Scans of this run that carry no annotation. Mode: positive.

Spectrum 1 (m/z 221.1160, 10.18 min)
137.1552 2
149.1757 3
151.1287 4
161.1432 2
163.1410 5
165.0507 100
175.1526 2
179.2086 6
193.1324 19
203.1302 37

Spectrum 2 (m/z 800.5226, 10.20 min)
103.0373 9
133.0856 38
169.9134 8
227.1994 100
228.2045 10
255.2312 58
256.2354 17
279.0023 8
307.2608 20
341.4146 8
345.2467 9
416.4678 8
530.9987 8
555.2653 8
563.0488 8
590.6279 10
664.9211 8
673.3784 9

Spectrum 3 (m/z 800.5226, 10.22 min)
227.1952 24
239.1818 7
256.3127 11
615.6466 33
667.4406 10
737.7125 14
747.6830 10
756.7729 14
761.2781 8
764.6273 20
765.5471 38
769.9057 15
770.7289 15
778.0955 10
782.8458 69
783.5864 100
791.7211 93
792.6412 7

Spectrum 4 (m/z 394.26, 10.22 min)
207.1116 6
208.1149 7
209.1175 5
224.1390 3
225.1420 4
226.1428 2
281.1937 2
282.1992 3
308.1959 14
309.1986 43
310.2010 100
374.2407 3
376.2481 52
394.2594 15

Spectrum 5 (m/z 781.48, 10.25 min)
306.2733 3
389.3224 5
390.2683 100
391.1122 4
392.3087 6
582.3693 4
621.5580 3
721.6082 6
723.5605 7
727.9972 4
745.5405 5
746.4461 5
749.5280 5
751.3270 12
752.2916 5
763.5593 16
764.5629 15
773.0954 6

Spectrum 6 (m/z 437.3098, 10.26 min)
308.1954 83
374.2420 49
392.2526 100

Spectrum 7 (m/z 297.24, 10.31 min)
99.0838 11
109.1401 4
140.1826 8
165.1832 4
175.0941 5
233.2460 8
243.2310 2
251.2553 11
261.2553 10
279.2523 100
280.1791 4

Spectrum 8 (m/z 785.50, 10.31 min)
102.0795 2
111.0431 3
133.0853 24
139.0724 10
177.1105 5
184.0726 4
195.1206 2
207.9965 4
227.1994 100
228.2019 3
241.0693 2
281.2005 3
349.3840 3
510.7354 2
560.1252 2
624.9097 3
677.4833 2

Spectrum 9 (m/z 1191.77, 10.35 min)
483.2694 31
736.4677 34
760.6617 35
802.4560 31
806.5081 82
807.4333 57
838.6287 54
869.5316 44
878.8116 80
909.5071 50
924.2950 42
1041.8416 37
1044.8700 75
1097.8911 35
1113.5494 100
1158.7094 95
1173.7916 78
1174.7523 63

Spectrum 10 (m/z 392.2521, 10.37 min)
207.1119 6
224.1385 3
308.1953 100
374.2419 39
392.2525 20

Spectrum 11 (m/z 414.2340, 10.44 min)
284.8539 5
309.2910 10
313.2554 6
333.3578 7
339.3416 7
351.3029 24
354.3132 13
356.3501 12
357.3201 9
368.2325 7
369.2337 59
378.4190 6
379.3185 19
382.3227 8
395.2806 6
396.3085 65
397.2769 100
405.8395 10

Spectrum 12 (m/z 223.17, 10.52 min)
109.1247 6
123.1193 7
125.1493 4
127.0934 4
135.1082 5
137.1758 6
139.1767 19
149.1619 9
153.1779 18
163.2036 8
165.1323 21
166.0856 19
167.0837 38
179.2179 7
181.1821 8
194.1599 12
195.2439 11
205.1856 100

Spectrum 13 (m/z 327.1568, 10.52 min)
149.0593 4
205.0852 42
281.1161 5
309.1472 100
327.1588 3

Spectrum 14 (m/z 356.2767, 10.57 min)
227.1218 100
233.1236 3
234.1580 6
300.1952 5
310.1884 3
311.2013 3
320.2433 6
338.3763 19
339.2274 69

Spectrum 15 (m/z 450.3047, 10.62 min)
348.2814 3
349.1895 3
362.3335 3
363.3393 6
376.3743 3
377.3365 3
387.3018 3
390.2935 5
392.2582 100
393.1979 3
394.1915 5
405.3521 9
406.4091 3
414.4418 4
415.3682 3
418.2865 5
432.2310 32
433.2499 18

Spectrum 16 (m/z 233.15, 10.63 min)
109.1498 5
111.0610 6
121.1582 6
123.1386 8
135.1151 34
137.1276 9
149.1175 38
151.1702 3
159.1230 4
163.1700 55
165.2102 2
173.2060 3
177.1617 54
189.2364 6
191.1830 19
205.1617 37
215.1647 100
215.8837 2

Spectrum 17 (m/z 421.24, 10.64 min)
186.1360 2
235.1182 3
291.1930 30
337.1857 5
375.2500 13
376.2579 100

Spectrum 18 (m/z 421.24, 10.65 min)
319.2058 100
320.1810 2
337.1923 17
375.2734 7
376.2981 22
403.3445 4

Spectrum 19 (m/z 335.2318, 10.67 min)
89.0687 10
123.1389 13
133.1280 10
177.1719 11
191.1085 5
195.0998 40
229.2632 10
233.1496 22
261.2047 7
265.2623 10
275.2351 7
277.2757 7
279.1892 6
289.2718 7
299.2603 9
303.3111 20
307.2513 6
317.2169 100

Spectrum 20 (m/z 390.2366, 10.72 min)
223.1378 4
306.1890 100
307.1553 16
362.2743 5
372.2493 5

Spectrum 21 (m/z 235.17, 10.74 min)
69.0847 10
83.0811 16
97.1097 33
113.1129 10
123.0998 9
135.0299 20
137.1290 13
149.0893 8
151.0898 40
161.1495 13
165.1788 71
167.0702 6
175.1897 13
179.1128 50
189.1312 13
193.1114 25
207.2240 20
217.1235 100

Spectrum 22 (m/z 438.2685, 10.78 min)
185.2261 2
245.1408 5
365.1529 4
379.3016 5
381.2509 4
383.1999 6
393.2342 7
394.2676 15
403.3468 5
409.2148 3
421.3098 30
422.2300 100

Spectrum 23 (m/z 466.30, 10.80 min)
319.1395 25
337.0768 4
421.1713 100
448.3062 12
449.3080 5

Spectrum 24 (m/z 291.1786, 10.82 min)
117.0757 3
133.1657 3
149.1429 6
151.1339 14
169.1698 19
173.1239 3
179.0453 30
203.2254 3
207.2172 5
217.2516 2
221.2738 12
233.2731 5
235.1465 100
245.2310 6
247.2188 2
249.2678 4
273.2087 58
274.1839 2

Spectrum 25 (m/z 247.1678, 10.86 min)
125.0956 3
135.0798 4
149.0591 7
149.0955 4
159.0798 2
163.0746 4
163.1111 6
173.0953 3
175.1110 3
177.0902 30
187.1109 2
191.1058 18
200.1182 1
201.1265 6
203.1421 4
219.1371 2
229.1577 14
247.1680 100

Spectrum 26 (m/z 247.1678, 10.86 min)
107.0551 9
121.1547 3
124.0929 3
125.0693 10
149.0879 14
151.1415 5
163.1147 11
173.1327 4
175.1609 7
177.1088 72
187.0843 5
189.0784 6
191.1120 100
201.1946 7
203.1093 11
205.1689 4
219.1275 9
229.1559 99

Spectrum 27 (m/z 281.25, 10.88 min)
123.0786 11
137.1493 6
139.0868 4
149.1227 4
155.1108 4
165.1369 6
179.1086 5
197.1674 5
205.2579 5
207.2466 7
221.1568 5
223.2847 13
225.2486 8
235.2178 8
239.1940 5
245.2477 26
263.2141 100
264.1825 5

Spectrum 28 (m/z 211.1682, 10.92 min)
95.0848 6
97.1004 4
109.0642 3
109.1005 16
111.1162 1
113.0589 2
123.0798 5
123.1162 8
127.0747 12
137.0954 4
137.1319 1
141.0904 4
151.1108 2
151.1472 1
155.1061 3
165.1629 16
193.1579 2
211.1683 100

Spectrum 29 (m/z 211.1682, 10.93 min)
69.1006 6
71.0778 5
83.1026 11
85.1090 3
95.0801 9
97.0935 10
109.0997 30
123.0915 17
127.0593 20
135.0726 2
137.1630 14
141.0405 8
147.1566 2
151.0642 6
155.0741 15
165.1595 100
175.1850 5
193.1564 25

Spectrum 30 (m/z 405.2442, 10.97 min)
135.0661 2
155.1172 2
169.1329 9
170.1407 35
219.1234 3
291.1931 22
303.1801 100
321.1908 11
375.2499 64

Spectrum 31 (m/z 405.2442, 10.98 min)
169.1520 3
170.1324 11
303.2050 100
349.2699 2
375.2448 81
375.8462 2
387.3033 3

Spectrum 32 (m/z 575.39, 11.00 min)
515.3787 22
558.3913 100
559.3939 12

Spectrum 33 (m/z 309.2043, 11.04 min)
115.0383 28
121.1005 2
133.1006 3
161.0957 2
165.0538 8
175.1110 4
179.1058 3
193.1215 10
197.0800 5
203.1058 4
221.1163 100
249.1843 2
253.1424 95
277.1785 6
309.2045 31

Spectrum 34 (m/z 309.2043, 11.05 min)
115.0503 7
161.1178 3
193.0770 3
221.1051 61
231.2033 2
253.1476 100
263.1933 7
277.1602 42
281.1966 2
291.2348 10

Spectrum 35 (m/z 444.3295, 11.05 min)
121.0642 36
133.0853 55
147.0799 7
165.0903 51
177.1113 11
209.1162 25
227.1266 7
233.1889 17
271.1526 6
277.2151 31
315.1786 100
321.2404 2
427.3034 10

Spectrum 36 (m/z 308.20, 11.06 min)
115.1009 6
154.1818 3
182.1376 5
193.2380 4
207.0750 14
221.0832 77
224.2165 14
234.2180 4
236.2166 3
249.2906 4
253.1860 100
262.2607 6
263.2965 10
276.2089 14
277.3171 41
290.2486 36
291.2790 65
300.0810 4

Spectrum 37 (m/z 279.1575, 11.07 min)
123.0881 5
137.0891 4
149.0050 33
151.1721 5
153.0912 3
157.1798 4
165.1270 4
177.1003 4
191.1661 3
195.1039 12
205.0719 100
209.1604 5
219.2372 4
221.1624 6
223.0575 12
233.1364 4
243.2694 10
261.2072 62

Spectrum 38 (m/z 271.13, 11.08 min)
89.0387 37
121.1112 9
133.0150 33
149.1944 10
165.0579 100
177.0905 38
183.1519 17
197.1088 7
201.1809 8
209.1053 45
215.1682 18
225.1419 11
227.1059 21
229.1604 8
235.1559 19
243.1910 12
253.2260 77
271.1328 42

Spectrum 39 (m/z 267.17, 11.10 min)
98.9879 8
123.1179 2
155.0114 20
209.2444 5
211.0909 100
231.1992 7
249.1833 15

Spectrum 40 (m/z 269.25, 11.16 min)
99.1062 5
109.0954 32
123.0989 33
127.1062 36
137.0900 23
149.1074 8
151.1155 6
163.1561 12
165.1774 4
177.1472 10
191.1605 15
193.2226 5
207.1938 7
209.1299 4
213.1042 8
223.2291 6
233.1870 100
251.2067 68

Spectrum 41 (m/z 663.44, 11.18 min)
551.3519 5
603.4109 64
607.3831 32
646.3896 100
655.1786 4

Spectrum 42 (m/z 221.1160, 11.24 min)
99.0798 1
119.0488 1
133.0642 2
135.0797 2
137.0591 4
147.0798 6
149.0594 1
149.0953 2
151.0747 6
161.0956 3
165.0539 34
165.0904 6
175.1110 8
179.1059 22
193.1214 7
203.1060 4
203.1422 5
221.1165 100

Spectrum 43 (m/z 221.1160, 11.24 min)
84.9937 6
133.0432 3
149.1407 3
151.1700 4
161.1562 3
163.1075 4
165.0859 100
175.1319 14
179.1430 7
193.1236 5
203.0757 55

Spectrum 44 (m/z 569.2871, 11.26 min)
135.0286 28
159.1565 4
173.1473 6
265.1208 19
283.1182 6
285.1671 56
325.2117 58
327.2082 27
457.2284 8
486.3148 10
487.3315 3
497.1630 13
497.9095 4
509.4060 4
551.3787 10
552.4827 8
560.2936 100
561.0099 38

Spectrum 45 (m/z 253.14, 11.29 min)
83.0943 3
85.1104 3
97.1363 3
111.1246 4
123.0980 7
137.1608 4
141.0839 3
155.1355 3
193.1946 9
195.2222 4
197.1160 15
207.1775 11
211.1702 3
217.2173 12
221.1000 100
225.1989 3
235.2226 57
236.1786 6

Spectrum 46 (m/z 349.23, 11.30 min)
109.1006 3
123.1163 2
149.0592 7
149.1319 1
151.1471 1
179.0668 5
221.1500 8
233.1501 7
249.1448 53
261.1451 4
279.1551 21
303.2292 2
303.2685 1
319.2231 3
321.2382 2
331.2231 5
331.2603 5
349.2335 100

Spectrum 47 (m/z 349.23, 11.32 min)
123.1515 6
149.1715 10
177.1617 4
191.2025 5
195.1241 6
233.1447 6
247.1447 14
249.1544 46
279.2285 92
291.2621 8
293.1642 9
303.2954 10
305.2659 5
313.3305 8
319.2266 6
321.2947 14
331.2416 100
332.2459 7

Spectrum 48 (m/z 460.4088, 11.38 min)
140.1180 10
227.1804 3
321.2582 33
347.4292 11
348.2657 100
349.3785 6
353.2065 4
405.2525 6
407.3065 2
415.3454 3
425.2422 2
442.3956 7
443.2865 11
451.4971 2
460.4072 75

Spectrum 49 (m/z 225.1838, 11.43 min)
95.0849 6
97.1005 3
109.1005 12
113.0591 4
123.0799 6
123.1162 13
127.0748 8
137.0955 6
137.1318 6
141.0905 6
151.1109 3
155.1059 4
169.1218 3
179.1787 10
189.1629 3
197.0952 3
207.1732 8
225.1845 100

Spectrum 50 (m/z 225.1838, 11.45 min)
85.1023 7
97.1182 8
113.1261 3
123.1384 37
127.1339 13
135.1286 3
137.1090 21
141.0938 14
151.1795 20
155.1191 12
165.2032 5
169.0451 14
179.2026 55
181.0888 4
183.1677 4
189.1340 17
197.2210 5
207.1935 100

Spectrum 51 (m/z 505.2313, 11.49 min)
185.2216 9
227.1877 34
263.1069 11
383.2361 14
393.2977 76
399.2141 20
418.3160 12
445.3859 10
446.7306 13
447.4435 20
449.2182 20
459.4053 18
467.4040 43
469.1859 19
486.4089 19
487.3751 100
488.4084 18
496.7022 12

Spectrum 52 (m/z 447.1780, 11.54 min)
105.0085 8
141.1665 18
179.0970 10
181.1974 9
201.0699 8
217.0826 10
219.0957 23
233.0620 22
249.0421 12
251.1054 18
279.0601 13
289.2703 16
339.1307 11
341.1334 100
355.1187 19
429.3084 30
430.3033 30
438.4299 40

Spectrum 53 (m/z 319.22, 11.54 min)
135.0800 2
137.1319 2
149.0592 5
151.0720 2
165.0903 3
167.0669 4
179.0670 7
221.1501 100
249.1448 34
291.2280 4
319.2229 29

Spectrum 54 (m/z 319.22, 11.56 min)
123.1438 2
135.1533 3
149.1409 6
151.1559 3
179.1421 5
191.1537 2
197.1191 17
207.0721 7
217.1629 3
221.1474 29
249.1529 100
261.1405 4
263.0728 32
273.2693 4
283.2588 3
291.2062 8
301.1611 38
319.2232 18

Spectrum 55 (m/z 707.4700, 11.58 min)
647.4956 80
690.4390 100
691.5052 24
699.1849 4

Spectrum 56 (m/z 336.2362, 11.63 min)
97.0536 8
122.1390 7
179.1027 6
195.1123 14
217.2442 6
218.2438 7
223.2327 5
224.1756 7
235.1652 13
264.1819 8
266.2935 6
280.2502 16
291.2250 100
294.2791 5
300.3264 9
304.2266 7
318.3348 85
319.3725 33

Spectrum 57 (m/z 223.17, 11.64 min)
97.1221 2
123.1662 5
125.1388 4
139.1857 16
149.1693 8
153.1687 21
163.1795 6
165.1096 13
166.1705 14
167.0986 43
177.1791 9
179.2250 4
181.1732 6
187.1370 5
195.1962 5
205.1738 100
207.0848 6

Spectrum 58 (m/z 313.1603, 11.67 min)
91.1055 5
113.0801 5
135.0761 11
149.0715 8
183.0819 2
184.1811 2
191.1444 31
201.0844 3
205.0714 21
213.0997 23
239.1491 4
257.1038 100
277.2104 4
285.3409 5
295.2396 14

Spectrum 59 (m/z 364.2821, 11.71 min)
123.1238 9
233.2759 7
243.2346 9
250.1358 7
251.1589 8
262.2253 10
291.2990 25
306.3267 17
307.2615 8
308.1859 12
309.0110 11
319.3300 42
328.3160 10
329.3386 7
332.3202 12
334.2496 7
346.3178 100
347.3702 88

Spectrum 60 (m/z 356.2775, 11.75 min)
227.1062 100
233.1819 3
234.1229 6
300.1731 3
310.2294 3
311.2128 4
320.2323 10
339.2304 66
356.2755 7

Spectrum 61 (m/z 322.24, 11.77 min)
123.1245 6
139.1284 6
151.1926 5
204.2523 5
220.2070 9
233.2733 6
236.2712 8
238.2168 5
263.2874 5
264.2871 8
266.1266 9
276.2780 6
277.2681 7
290.2391 5
294.2799 6
303.2864 13
304.2785 100
305.3016 26

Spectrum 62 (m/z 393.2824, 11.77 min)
119.0834 2
123.0799 7
123.1165 2
140.1431 3
149.0593 9
207.1124 4
208.1148 4
233.1509 4
261.1445 8
271.1307 3
281.2088 3
291.1853 4
307.1830 8
308.1959 33
309.1993 100
333.2387 10
337.0218 7
375.2457 57

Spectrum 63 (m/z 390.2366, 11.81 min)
223.1415 4
306.2233 100
307.1533 18
362.2791 6
372.2892 2

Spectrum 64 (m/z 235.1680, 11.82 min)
95.0849 1
97.1005 6
111.1164 1
123.0434 4
135.0800 2
137.0593 5
147.0800 4
149.0591 2
151.0748 14
161.0956 6
165.0904 24
175.1112 3
179.1060 11
189.1630 2
193.1215 4
207.1735 5
217.1581 9
235.1684 100

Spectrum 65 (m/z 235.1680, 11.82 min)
97.1260 37
111.1173 13
113.0837 5
123.0631 7
135.1129 6
137.0628 14
147.1607 3
149.0746 6
151.0735 41
161.1115 9
165.1280 100
175.1514 7
177.2041 5
179.1327 55
189.1590 13
193.1277 22
207.1392 20
217.1302 77

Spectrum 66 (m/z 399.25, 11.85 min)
199.1067 15
299.2176 100
343.1475 18
381.3282 3

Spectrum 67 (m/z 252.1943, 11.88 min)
137.0936 4
151.1243 6
165.1707 3
179.2228 3
192.2232 2
196.1699 19
206.1975 3
210.1968 3
216.2065 3
217.2343 3
234.2615 34
235.1552 100

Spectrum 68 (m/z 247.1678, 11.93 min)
125.0955 4
135.0799 4
149.0592 6
149.0955 4
159.0799 2
163.0746 4
163.1112 6
173.0954 4
175.1112 3
177.0903 33
187.1112 2
191.1059 19
200.1189 1
201.1266 5
203.1423 4
219.1371 2
229.1577 16
247.1682 100

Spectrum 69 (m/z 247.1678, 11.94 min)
107.0824 6
124.1386 2
125.1687 9
135.1259 6
149.1225 10
151.0963 3
163.1377 13
175.1434 6
177.1150 74
187.1387 3
189.1333 6
191.1451 90
201.2181 5
203.1583 11
205.2252 4
219.1642 7
229.1558 100

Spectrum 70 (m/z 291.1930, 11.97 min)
109.1006 21
123.1163 12
127.1112 8
135.0799 11
141.1269 9
149.0592 31
165.0905 10
169.1218 7
175.1109 8
189.0903 12
189.1266 6
191.1060 11
203.1059 15
207.1360 7
245.1890 8
249.1839 100
273.1838 21
291.1938 37

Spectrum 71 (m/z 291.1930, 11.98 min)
109.0835 6
149.0469 10
151.0814 23
163.1559 5
165.1154 4
169.1233 42
177.2263 4
179.0639 7
203.1278 6
207.1324 7
217.1695 6
221.1355 5
229.2796 5
235.0547 23
245.2189 8
249.1798 27
259.1518 6
273.2081 100

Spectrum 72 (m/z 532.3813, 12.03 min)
121.0642 34
133.0853 100
147.0799 12
149.0955 3
165.0903 50
177.1113 29
191.1059 6
209.1163 26
211.1319 3
221.1374 4
233.1890 44
259.2046 6
277.2151 86
315.1788 8
321.2410 12
359.2053 7
403.2309 32
515.3561 13

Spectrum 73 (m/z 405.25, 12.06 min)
169.1329 10
170.1407 43
291.1930 9
303.1800 100
321.1906 8
375.2498 56

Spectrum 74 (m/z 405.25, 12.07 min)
169.1025 5
170.1283 19
303.1930 100
349.0791 3
375.2754 84
387.2388 6

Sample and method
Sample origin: Homo sapiens
MS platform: LTQ Orbitrap Velos
Sample: treatment: icMERS-CoV infection; time: 12 h; extract: MPLEx chloroform phase (lipids); material: primary human microvascular endothelial cells; method: lipidomics, positive mode, HSS T3 column, LTQ Orbitrap Velos
Project: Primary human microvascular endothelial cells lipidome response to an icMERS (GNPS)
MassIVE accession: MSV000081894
